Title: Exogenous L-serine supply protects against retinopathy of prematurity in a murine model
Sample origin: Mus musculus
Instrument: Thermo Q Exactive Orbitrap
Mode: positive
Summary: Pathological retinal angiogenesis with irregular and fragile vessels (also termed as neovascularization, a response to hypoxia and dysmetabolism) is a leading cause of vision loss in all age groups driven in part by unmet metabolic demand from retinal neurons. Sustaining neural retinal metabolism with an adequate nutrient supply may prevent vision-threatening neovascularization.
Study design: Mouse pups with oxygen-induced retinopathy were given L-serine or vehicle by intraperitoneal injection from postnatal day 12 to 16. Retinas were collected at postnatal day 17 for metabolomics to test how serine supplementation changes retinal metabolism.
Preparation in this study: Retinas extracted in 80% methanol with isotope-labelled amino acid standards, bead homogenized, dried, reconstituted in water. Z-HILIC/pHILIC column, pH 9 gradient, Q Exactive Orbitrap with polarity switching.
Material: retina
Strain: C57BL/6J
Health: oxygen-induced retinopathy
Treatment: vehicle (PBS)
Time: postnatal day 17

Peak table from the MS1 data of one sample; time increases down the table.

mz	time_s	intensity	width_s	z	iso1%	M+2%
100.628	271	2.9e4	5	-	-	-
703.545	271	2.8e4	30	-	-	-
813.682	273	2.4e5	71	-	-	-
313.981	273	4.0e4	35	-	-	-
84.533	273	2.6e4	20	-	-	-
82.130	273	2.3e4	6	-	-	-
760.638	274	5.8e4	22	-	-	-
330.226	274	5.5e4	48	-	-	-
78.343	274	4.6e4	19	-	-	-
88.442	274	4.4e4	14	-	-	-
221.784	274	3.3e4	20	-	-	-
88.443	274	2.3e4	16	-	-	-
78.374	274	2.2e4	15	-	-	-
123.029	275	2.2e5	6	-	-	-
122.681	275	9.4e4	11	-	-	-
123.431	275	8.8e4	16	-	-	-
226.003	275	8.6e4	15	-	-	-
128.107	275	5.5e4	208	-	-	-
78.342	275	5.0e4	14	-	-	-
69.880	275	4.6e4	14	-	-	-
133.971	275	4.3e4	15	-	-	-
683.198	275	2.9e4	10	-	-	-
187.117	275	2.8e4	19	-	-	-
78.312	275	2.7e4	16	-	-	-
226.412	275	2.5e4	20	-	-	-
234.006	275	2.5e4	18	-	-	-
489.159	275	2.4e4	9	-	-	-
93.897	275	2.2e4	15	-	-	-
79.042	276	1.9e5	15	-	-	-
228.001	276	4.4e4	13	-	-	-
100.627	276	3.8e4	12	-	-	-
946.723	276	2.6e4	38	-	-	-
972.738	276	2.4e4	61	-	-	-
78.345	276	2.4e4	11	-	-	-
105.045	278	9.6e4	19	-	-	-
232.008	278	4.5e4	33	-	-	-
187.118	278	3.3e4	7	-	-	-
157.232	278	3.0e4	19	-	-	-
89.786	278	2.9e4	14	-	-	-
628.927	278	2.9e4	19	-	-	-
88.441	278	2.7e4	25	-	-	-
88.858	278	2.5e4	9	-	-	-
322.921	278	2.4e4	8	-	-	-
122.047	279	6.0e4	13	-	-	-
168.122	279	5.1e4	20	-	-	-
78.034	279	4.9e4	8	-	-	-
84.534	279	4.7e4	15	-	-	-
353.771	279	4.2e4	20	-	-	-
298.920	279	4.2e4	17	-	-	-
78.034	279	4.0e4	16	-	-	-
147.055	279	4.0e4	17	-	-	-
157.230	279	3.9e4	19	-	-	-
574.081	279	3.6e4	11	-	-	-
78.343	279	3.6e4	16	-	-	-
462.069	279	3.4e4	19	-	-	-
115.516	279	3.4e4	17	-	-	-
83.791	279	2.9e4	11	-	-	-
905.656	279	2.8e4	22	-	-	-
67.615	279	2.8e4	11	-	-	-
69.854	279	2.8e4	20	-	-	-
279.521	279	2.8e4	17	-	-	-
812.651	279	2.5e4	46	-	-	-
797.586	279	2.4e4	30	-	-	-
87.044	279	2.2e4	7	-	-	-
814.685	280	1.2e5	53	-	-	-
130.966	280	5.3e4	56	-	-	-
78.034	280	3.7e4	15	-	-	-
69.880	280	3.6e4	17	-	-	-
100.628	280	3.2e4	16	-	-	-
69.855	280	2.5e4	13	-	-	-
279.524	280	2.4e4	16	-	-	-
812.606	281	6.5e4	16	-	-	-
89.060	281	5.9e4	21	-	-	-
84.534	281	5.2e4	17	-	-	-
489.140	281	2.6e4	5	-	-	-
837.547	281	2.4e4	11	-	-	-
204.068	281	2.3e4	18	-	-	-
78.313	281	2.3e4	17	-	-	-
125.071	283	2.4e5	94	-	-	-
84.056	283	2.3e5	5	-	-	-
95.061	283	2.0e5	5	-	-	-
136.087	283	2.0e5	5	-	-	-
85.076	283	1.8e5	5	-	-	-
113.071	283	1.8e5	5	-	-	-
126.066	283	1.6e5	6	-	-	-
138.066	283	1.6e5	7	-	-	-
128.081	283	1.5e5	9	-	-	-
207.123	283	1.4e5	188	-	-	-
127.086	283	1.4e5	5	-	-	-
154.097	283	1.2e5	5	-	-	-
152.081	283	1.2e5	5	-	-	-
114.066	283	1.2e5	6	-	-	-
163.097	283	1.1e5	5	-	-	-
149.082	283	1.1e5	7	-	-	-
75.056	283	1.1e5	5	-	-	-
179.092	283	1.0e5	9	-	-	-
166.097	283	9.2e4	17	-	-	-
111.055	283	9.1e4	9	-	-	-
109.076	283	9.0e4	28	-	-	-
108.056	283	8.9e4	9	-	-	-
164.081	283	8.1e4	9	-	-	-
193.108	283	8.1e4	6	-	-	-
89.071	283	7.5e4	5	-	-	-
100.051	283	7.4e4	5	-	-	-
156.076	283	7.3e4	9	-	-	-
87.056	283	7.1e4	4	-	-	-
165.113	283	6.8e4	14	-	-	-
104.107	283	5.0e4	7	-	-	-
187.003	283	4.8e4	9	-	-	-
99.092	283	4.4e4	6	-	-	-
82.066	283	3.9e4	11	-	-	-
96.056	283	3.8e4	9	-	-	-
145.013	283	3.8e4	21	-	-	-
574.060	283	3.0e4	6	-	-	-
67.311	283	3.0e4	15	-	-	-
69.881	283	2.4e4	20	-	-	-
122.681	284	4.9e4	6	-	-	-
235.117	284	4.6e4	42	-	-	-
105.954	284	3.9e4	9	-	-	-
225.947	285	9.3e4	16	-	-	-
237.910	285	8.5e4	49	-	-	-
97.040	285	6.4e4	15	-	-	-
815.691	285	4.1e4	46	-	-	-
84.536	285	2.9e4	5	-	-	-
234.917	285	2.8e4	47	-	-	-
135.080	285	2.3e4	14	-	-	-
176.037	286	3.9e4	29	-	-	-
217.154	286	3.2e4	30	-	-	-
974.753	286	2.5e4	10	1	54	-
137.107	286	2.3e4	21	-	-	-
236.915	286	2.3e4	47	-	-	-
198.032	288	3.7e4	23	-	-	-
253.190	288	3.1e4	14	-	-	-
657.234	288	2.7e4	21	-	-	-
192.068	289	6.1e4	26	-	-	-
127.050	290	1.7e5	25	-	-	-
206.047	290	2.6e4	41	-	-	-
192.887	290	2.6e4	46	-	-	-
117.066	291	2.2e4	8	-	-	-
144.065	293	8.9e4	19	-	-	-
330.122	293	3.7e4	27	-	-	-
183.988	294	6.1e4	16	-	-	-
115.050	294	2.8e4	16	-	-	-
186.148	294	2.6e4	29	-	-	-
167.092	295	3.0e4	9	-	-	-
217.106	299	1.1e5	40	1	12	10
163.035	299	2.9e4	31	-	-	-
268.057	299	2.6e4	37	-	-	-
267.065	299	2.6e4	36	-	-	-
205.063	300	1.6e5	29	1	15	-
225.947	300	1.2e5	19	-	-	-
123.031	300	5.3e4	5	-	-	-
249.072	300	4.2e4	26	-	-	-
136.039	304	1.4e5	17	-	-	-
249.035	304	1.2e5	31	-	-	-
173.080	304	6.3e4	34	-	-	-
177.065	304	5.3e4	18	-	-	-
124.052	304	2.3e4	5	-	-	-
282.119	305	2.1e5	21	1	12	-
148.042	305	1.1e5	27	-	-	-
150.077	305	3.0e4	22	-	-	-
108.045	305	2.6e4	17	-	-	-
252.143	305	2.5e4	23	-	-	-
106.032	308	1.6e5	18	-	-	-
79.022	311	6.0e4	10	-	-	-
211.118	312	1.3e5	20	1	8	-
229.154	312	3.4e4	40	-	-	-
194.885	312	2.9e4	49	-	-	-
300.277	313	2.2e4	42	-	-	-
496.338	314	2.2e4	33	-	-	-
113.071	316	2.1e5	5	-	-	-
75.056	316	2.0e5	6	-	-	-
87.056	316	2.0e5	5	-	-	-
128.082	316	1.6e5	5	-	-	-
114.066	316	1.6e5	5	-	-	-
117.066	316	1.5e5	5	-	-	-
126.066	316	1.5e5	5	-	-	-
102.066	316	1.3e5	7	-	-	-
136.087	316	1.2e5	5	-	-	-
154.097	316	1.2e5	5	-	-	-
125.082	316	1.2e5	6	-	-	-
95.061	316	1.1e5	5	-	-	-
151.097	316	1.1e5	8	-	-	-
103.087	316	1.0e5	5	-	-	-
89.071	316	1.0e5	8	-	-	-
100.051	316	9.6e4	5	-	-	-
123.066	316	9.4e4	5	-	-	-
115.087	316	9.3e4	5	-	-	-
138.066	316	8.7e4	5	-	-	-
167.092	316	8.2e4	7	-	-	-
179.092	316	7.9e4	8	-	-	-
131.081	316	7.9e4	12	-	-	-
170.092	316	7.9e4	5	-	-	-
141.077	316	7.8e4	8	-	-	-
85.040	316	7.1e4	8	-	-	-
116.082	316	6.5e4	9	-	-	-
99.092	316	6.5e4	5	-	-	-
153.077	316	6.1e4	5	-	-	-
145.097	316	5.6e4	7	-	-	-
149.082	316	5.6e4	5	-	-	-
